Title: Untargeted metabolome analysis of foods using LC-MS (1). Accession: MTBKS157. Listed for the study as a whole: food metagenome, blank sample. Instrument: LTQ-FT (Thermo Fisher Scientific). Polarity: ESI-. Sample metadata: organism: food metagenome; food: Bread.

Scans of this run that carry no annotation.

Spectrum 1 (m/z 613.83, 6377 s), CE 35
# large (> 25 %)
539.49	569.80	591.09	604.03
# small (≤ 25 %)
432.71	529.70	559.76	562.86	567.91	568.80	570.77	571.92	575.03	575.73	577.78	582.32	583.54	584.62	591.90	598.26	601.12	605.99

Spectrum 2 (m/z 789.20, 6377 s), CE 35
# large (> 25 %)
686.26	710.76	715.48	716.51	722.77	730.87	744.49	745.58	750.66	756.64	765.60
# small (≤ 25 %)
550.99	671.10	702.74	707.18	712.88	718.32	731.61	752.18	761.64	767.72	770.95

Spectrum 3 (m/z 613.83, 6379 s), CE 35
# large (> 25 %)
538.96	546.55	555.98	567.62	569.66	570.59	578.10	582.75	591.32	592.23	593.62	595.95	604.14
# small (≤ 25 %)
425.25	505.57	508.66	539.80	572.88	584.09	586.54	604.87	613.69

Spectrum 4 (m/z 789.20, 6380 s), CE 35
# large (> 25 %)
634.82	662.06	664.31	679.26	680.84	696.52	700.56	713.05	717.25	719.86	726.59	737.52	743.92	744.85	746.42	750.94	752.25	753.13	760.46	765.97	768.73	770.55

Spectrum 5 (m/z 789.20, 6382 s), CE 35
# large (> 25 %)
686.90	698.87	701.80	702.69	713.29	734.85	751.60	752.88	758.05	759.09	760.15	763.64
# small (≤ 25 %)
656.70	671.04	699.48	715.79	726.86	736.03	744.43	745.40	746.25	768.09

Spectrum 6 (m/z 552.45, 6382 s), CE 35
# large (> 25 %)
445.75	482.27	507.83	508.77	510.36	523.73	529.45	530.84	539.23	542.68	543.72
# small (≤ 25 %)
473.92	478.98	480.53	492.01	494.65	498.93	519.29	522.19	528.40	533.52	534.86

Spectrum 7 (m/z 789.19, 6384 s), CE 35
# large (> 25 %)
716.72	718.55	735.35	736.38	737.87	742.69	751.57	759.06	766.24	770.81
# small (≤ 25 %)
611.20	714.49	715.80	717.59	721.77	727.33	731.46	744.53	746.22	758.02	767.87	769.62

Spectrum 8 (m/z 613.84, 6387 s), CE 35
# large (> 25 %)
568.29	569.53	570.58	576.41	577.94	585.04	591.22	593.76	595.71	598.57
# small (≤ 25 %)
439.88	459.73	523.90	526.99	539.26	545.69	554.76	557.52	584.03	587.37	592.94	612.00

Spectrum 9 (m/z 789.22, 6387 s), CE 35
# large (> 25 %)
727.44	740.86	744.42	745.36	753.60	765.29	770.58	775.55	781.23
# small (≤ 25 %)
669.22	706.21	720.17	721.65	730.40	731.04	738.01	742.62	746.42	758.16	759.74	760.86	771.71

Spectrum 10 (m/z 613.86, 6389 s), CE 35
# large (> 25 %)
561.27	569.93	570.74	591.99	596.00	600.81
# small (≤ 25 %)
532.52	539.76	554.52	567.76	569.25	572.17	577.26	577.94	582.52	585.68	587.69	590.30	598.89	600.20	604.71	613.73

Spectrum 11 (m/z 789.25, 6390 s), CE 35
# large (> 25 %)
699.81	715.28	721.71	753.27	758.12	765.49	771.23
# small (≤ 25 %)
611.12	667.36	672.60	717.35	719.07	727.95	728.73	732.26	734.83	744.47	756.99	759.77

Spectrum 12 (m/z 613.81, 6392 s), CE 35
# large (> 25 %)
542.09	545.01	570.14	577.82	582.91	592.40	593.09	595.28
# small (≤ 25 %)
495.77	511.89	515.68	533.20	554.01	556.22	559.85	571.03	575.44	576.17	587.38	590.61	603.69	613.58

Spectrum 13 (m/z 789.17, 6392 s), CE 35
# large (> 25 %)
717.66	726.73	742.27	743.84	745.58	750.74	753.64	761.45	775.14
# small (≤ 25 %)
652.45	665.72	687.99	699.68	701.58	704.82	715.52	721.62	730.13	754.38	757.40	758.75	770.61

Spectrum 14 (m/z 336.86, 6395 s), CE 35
# large (> 25 %)
190.84	263.00	292.86	318.93	319.85
# small (≤ 25 %)
290.89	306.99

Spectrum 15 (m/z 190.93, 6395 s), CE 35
# large (> 25 %)
146.78

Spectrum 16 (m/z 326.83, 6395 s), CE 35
# large (> 25 %)
180.94	260.98	283.00	308.87
# small (≤ 25 %)
270.97	297.05	300.89

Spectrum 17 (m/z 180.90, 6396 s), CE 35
# large (> 25 %)
136.86

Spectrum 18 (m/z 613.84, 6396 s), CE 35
# large (> 25 %)
523.34	555.99	567.47	569.75	576.02	595.62	605.20	613.69
# small (≤ 25 %)
495.31	507.67	515.17	525.86	533.32	540.75	541.86	543.68	551.87	570.67	581.00	586.46	590.20	596.83

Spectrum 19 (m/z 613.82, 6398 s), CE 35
# large (> 25 %)
482.73	540.27	555.43	567.44	568.64	569.61	577.56	584.73	588.50	589.63	591.00	595.70	598.19	604.30
# small (≤ 25 %)
489.12	525.82	542.15	550.44	570.40	585.66	587.58	600.05

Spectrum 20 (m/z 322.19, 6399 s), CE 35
# large (> 25 %)
222.17	237.24	278.18	278.87	292.94	294.15	307.27
# small (≤ 25 %)
118.09	179.05	222.99	250.68	263.80	276.71	295.26	303.78	304.85	306.08	308.10

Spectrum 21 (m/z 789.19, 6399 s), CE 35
# large (> 25 %)
714.26	722.15	726.50	730.19	741.41	742.66	746.23	749.19	752.29	758.42	771.12	778.39
# small (≤ 25 %)
683.50	700.42	712.32	728.87	731.60	744.58

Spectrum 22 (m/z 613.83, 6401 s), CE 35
# large (> 25 %)
484.99	520.73	539.72	547.64	563.11	568.56	569.80	570.95	575.24	577.66	585.79	591.65	595.45	599.14	604.13
# small (≤ 25 %)
466.62	525.88	535.00	553.81	572.90	589.95	594.32

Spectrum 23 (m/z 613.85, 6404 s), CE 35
# large (> 25 %)
514.90	525.93	526.71	545.60	547.18	569.97	587.69	590.24	595.84

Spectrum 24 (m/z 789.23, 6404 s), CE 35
# large (> 25 %)
700.45	745.53	766.73	769.18
# small (≤ 25 %)
762.46	766.01	773.32

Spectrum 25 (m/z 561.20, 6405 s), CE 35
# large (> 25 %)
499.58	515.97	517.43	518.98	530.78
# small (≤ 25 %)
488.94

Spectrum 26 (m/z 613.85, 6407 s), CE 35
# large (> 25 %)
540.79	556.64	559.55	569.84	583.65	584.43	595.05	604.76
# small (≤ 25 %)
461.02	543.73	570.72	589.02	590.43	600.58

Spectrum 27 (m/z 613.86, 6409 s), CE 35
# large (> 25 %)
525.76	564.58	567.36	568.61	574.77	577.53	583.76	584.74	590.34	591.29	595.94	613.59
# small (≤ 25 %)
513.26	541.94	569.72	588.83

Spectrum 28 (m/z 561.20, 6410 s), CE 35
# large (> 25 %)
415.01	473.55	542.87	544.04
# small (≤ 25 %)
459.96	488.89	490.48	518.65	524.64	533.89	537.20

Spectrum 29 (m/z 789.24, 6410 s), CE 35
# large (> 25 %)
611.25	726.35	736.44	742.47	744.48	745.44	765.58	771.79	789.40
# small (≤ 25 %)
761.66

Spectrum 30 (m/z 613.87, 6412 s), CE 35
# large (> 25 %)
592.59
# small (≤ 25 %)
584.51

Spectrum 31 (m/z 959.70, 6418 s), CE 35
# large (> 25 %)
256.18
